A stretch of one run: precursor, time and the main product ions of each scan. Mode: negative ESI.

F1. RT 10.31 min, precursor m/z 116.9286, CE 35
picco 100.926 int. 100; picco 59.014 int. 50; picco 48.727 int. 4; picco 55.888 int. 4; picco 40.985 int. 4; picco 46.321 int. 3; picco 41.502 int. 3; picco 40.112 int. 3; picco 54.885 int. 3

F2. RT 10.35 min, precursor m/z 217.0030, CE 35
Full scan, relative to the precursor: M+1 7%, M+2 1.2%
picco 59.014 int. 100; picco 174.992 int. 6

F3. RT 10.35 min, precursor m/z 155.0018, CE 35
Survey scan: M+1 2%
picco 59.014 int. 100

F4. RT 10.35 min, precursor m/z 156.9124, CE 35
picco 59.014 int. 100; picco 112.922 int. 8; picco 96.976 int. 3

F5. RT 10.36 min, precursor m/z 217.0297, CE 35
picco 59.014 int. 100; picco 174.992 int. 7

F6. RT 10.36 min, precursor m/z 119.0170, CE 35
picco 59.014 int. 100

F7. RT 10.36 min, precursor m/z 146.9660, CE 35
picco 61.988 int. 100

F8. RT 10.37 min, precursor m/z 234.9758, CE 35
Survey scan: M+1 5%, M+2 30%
picco 61.988 int. 100; picco 59.014 int. 4

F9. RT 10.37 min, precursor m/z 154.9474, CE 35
picco 59.014 int. 100

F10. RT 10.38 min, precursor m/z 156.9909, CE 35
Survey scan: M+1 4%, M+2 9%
picco 59.014 int. 100; picco 112.922 int. 6; picco 96.976 int. 3

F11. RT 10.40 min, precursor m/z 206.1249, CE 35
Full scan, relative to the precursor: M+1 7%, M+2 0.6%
picco 124.122 int. 100; picco 59.014 int. 9

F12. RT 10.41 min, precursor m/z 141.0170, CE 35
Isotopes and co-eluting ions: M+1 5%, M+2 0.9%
picco 59.014 int. 100

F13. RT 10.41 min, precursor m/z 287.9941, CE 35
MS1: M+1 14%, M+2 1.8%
picco 59.014 int. 100; picco 60.017 int. 12; picco 124.122 int. 4

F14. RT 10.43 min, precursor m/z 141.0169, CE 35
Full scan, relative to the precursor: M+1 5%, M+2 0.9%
picco 60.017 int. 100; picco 59.014 int. 96

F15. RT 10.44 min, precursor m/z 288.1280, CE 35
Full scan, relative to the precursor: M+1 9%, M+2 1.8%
picco 124.122 int. 100; picco 59.014 int. 24; picco 206.125 int. 12; picco 141.017 int. 3

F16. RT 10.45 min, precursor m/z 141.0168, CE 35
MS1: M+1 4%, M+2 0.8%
picco 61.018 int. 100; picco 59.014 int. 95; picco 60.017 int. 11

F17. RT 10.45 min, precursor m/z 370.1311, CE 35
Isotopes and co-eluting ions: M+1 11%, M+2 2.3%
picco 124.122 int. 100; picco 206.125 int. 40; picco 59.014 int. 14; picco 141.017 int. 9

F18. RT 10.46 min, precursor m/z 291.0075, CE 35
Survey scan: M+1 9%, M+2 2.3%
picco 59.014 int. 100; picco 127.001 int. 72; picco 141.017 int. 33

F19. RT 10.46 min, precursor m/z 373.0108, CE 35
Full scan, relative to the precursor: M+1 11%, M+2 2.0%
picco 127.001 int. 100; picco 141.017 int. 76; picco 59.014 int. 71; picco 209.004 int. 3

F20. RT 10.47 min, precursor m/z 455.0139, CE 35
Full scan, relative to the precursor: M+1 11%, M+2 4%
picco 141.017 int. 100; picco 127.001 int. 100; picco 59.014 int. 46; picco 209.004 int. 11; picco 223.020 int. 7; picco 291.007 int. 5

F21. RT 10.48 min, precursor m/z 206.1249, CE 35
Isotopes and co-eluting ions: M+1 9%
picco 124.122 int. 100; picco 59.014 int. 9; picco 41.998 int. 3

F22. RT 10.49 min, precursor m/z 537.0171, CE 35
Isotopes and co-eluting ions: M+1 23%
picco 141.017 int. 100; picco 127.001 int. 81; picco 291.007 int. 18; picco 209.004 int. 13; picco 223.020 int. 12; picco 305.023 int. 9

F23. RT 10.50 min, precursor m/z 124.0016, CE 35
picco 41.998 int. 100

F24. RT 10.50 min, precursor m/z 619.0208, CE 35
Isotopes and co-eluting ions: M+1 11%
picco 141.017 int. 100; picco 127.001 int. 62; picco 291.007 int. 21; picco 305.023 int. 14; picco 223.020 int. 10; picco 209.004 int. 9; picco 373.009 int. 9; picco 387.025 int. 4

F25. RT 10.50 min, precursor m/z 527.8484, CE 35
picco 116.972 int. 100; picco 141.017 int. 22; picco 280.978 int. 17; picco 341.180 int. 14; picco 498.669 int. 14; picco 404.194 int. 13; picco 114.997 int. 13; picco 227.857 int. 12; picco 120.147 int. 12

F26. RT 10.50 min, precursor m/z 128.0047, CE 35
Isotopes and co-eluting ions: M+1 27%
picco 45.993 int. 100; picco 44.998 int. 75; picco 46.001 int. 41; picco 60.017 int. 36; picco 59.014 int. 29

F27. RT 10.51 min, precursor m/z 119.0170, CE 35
picco 59.014 int. 100

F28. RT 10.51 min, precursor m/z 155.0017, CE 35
picco 59.014 int. 100; picco 73.029 int. 10

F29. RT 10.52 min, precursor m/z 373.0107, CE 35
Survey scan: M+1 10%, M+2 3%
picco 127.001 int. 100; picco 59.014 int. 79; picco 141.017 int. 62; picco 128.004 int. 43; picco 142.020 int. 39; picco 60.017 int. 20; picco 129.006 int. 5; picco 179.097 int. 4

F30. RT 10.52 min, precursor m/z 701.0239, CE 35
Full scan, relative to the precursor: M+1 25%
picco 141.017 int. 100; picco 127.001 int. 52; picco 291.007 int. 21; picco 305.023 int. 20; picco 373.010 int. 16; picco 223.020 int. 13; picco 387.025 int. 10; picco 209.004 int. 10

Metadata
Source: Homo sapiens
MS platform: Thermo Orbitrap Fusion Lumos Tribrid
Preparation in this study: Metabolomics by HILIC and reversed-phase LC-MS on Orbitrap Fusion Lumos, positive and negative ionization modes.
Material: CAR-T cells
Health: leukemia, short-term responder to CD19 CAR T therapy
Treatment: rapamycin (mTOR inhibitor)
Method: HILIC negative mode
Dataset: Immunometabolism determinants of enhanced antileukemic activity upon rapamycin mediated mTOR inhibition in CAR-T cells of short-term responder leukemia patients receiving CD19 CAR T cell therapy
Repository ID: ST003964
